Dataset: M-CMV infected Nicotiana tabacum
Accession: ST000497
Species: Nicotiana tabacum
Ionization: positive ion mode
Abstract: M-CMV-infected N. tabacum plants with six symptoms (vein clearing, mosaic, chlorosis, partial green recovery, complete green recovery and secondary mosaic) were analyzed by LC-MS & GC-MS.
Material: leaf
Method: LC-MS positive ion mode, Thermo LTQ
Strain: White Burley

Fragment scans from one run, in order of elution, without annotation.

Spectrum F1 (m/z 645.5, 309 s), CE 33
mass = 381.3; 395.3; 483.4; 484.4; 543.4
Int. = 269; 306; 9999; 1892; 145

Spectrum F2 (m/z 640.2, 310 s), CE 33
mass = 239.1; 253.0; 340.2; 340.9; 354.9; 442.5; 443.2; 478.2; 605.0
Int. = 330; 932; 142; 1233; 911; 1704; 9999; 447; 103

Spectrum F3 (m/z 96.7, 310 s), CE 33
mass = 69.0; 96.9
Int. = 55; 9999

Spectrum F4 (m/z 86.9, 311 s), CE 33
mass = 85.9; 86.9
Int. = 1339; 9999

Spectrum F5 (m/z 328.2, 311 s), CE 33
mass = 109.0; 121.0; 130.9; 136.9; 145.1; 155.1; 159.0; 171.0; 172.9; 199.1; 213.0; 235.2; 239.2; 257.2; 275.2; 292.6; 293.3; 310.3
Int. = 272; 276; 220; 251; 266; 1983; 273; 540; 1988; 430; 286; 687; 2015; 1783; 9999; 354; 3549; 406

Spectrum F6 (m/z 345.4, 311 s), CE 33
mass = 219.3; 247.2; 261.2; 273.5; 275.4; 284.5; 288.0; 298.3; 299.3; 303.3; 308.6; 309.4; 310.4; 315.2; 326.6; 327.3; 328.3; 329.0
Int. = 245; 1678; 666; 355; 308; 436; 326; 507; 248; 712; 284; 314; 318; 255; 2783; 9999; 1631; 263

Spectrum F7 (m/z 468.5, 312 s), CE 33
mass = 279.2; 311.5; 312.5; 328.4; 329.5; 367.2; 368.5; 369.5; 381.2; 394.6; 412.5
Int. = 109; 2121; 495; 1008; 145; 571; 9999; 1878; 3100; 121; 447

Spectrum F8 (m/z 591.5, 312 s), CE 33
mass = 205.2; 309.1; 311.9; 339.6; 371.5; 428.6; 429.6; 455.4; 477.5; 505.6; 506.5; 523.4; 545.5; 559.0; 570.5; 571.7; 572.8; 573.9
Int. = 2644; 846; 826; 576; 844; 7831; 9999; 605; 788; 2871; 1831; 554; 2010; 658; 997; 3830; 3459; 1997

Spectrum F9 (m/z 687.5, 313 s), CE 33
mass = 227.1; 381.2; 382.3; 395.4; 483.5; 484.5; 585.3
Int. = 207; 638; 139; 332; 9999; 1905; 154

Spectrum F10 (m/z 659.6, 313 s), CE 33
mass = 395.2; 396.4; 497.4; 498.4; 557.4
Int. = 508; 179; 9999; 2308; 195

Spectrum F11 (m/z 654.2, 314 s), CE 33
mass = 253.1; 354.4; 355.1; 456.2; 457.1; 492.3
Int. = 1047; 228; 1803; 1094; 9999; 393

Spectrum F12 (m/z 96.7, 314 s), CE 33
mass = 95.8; 96.9
Int. = 9999; 3144
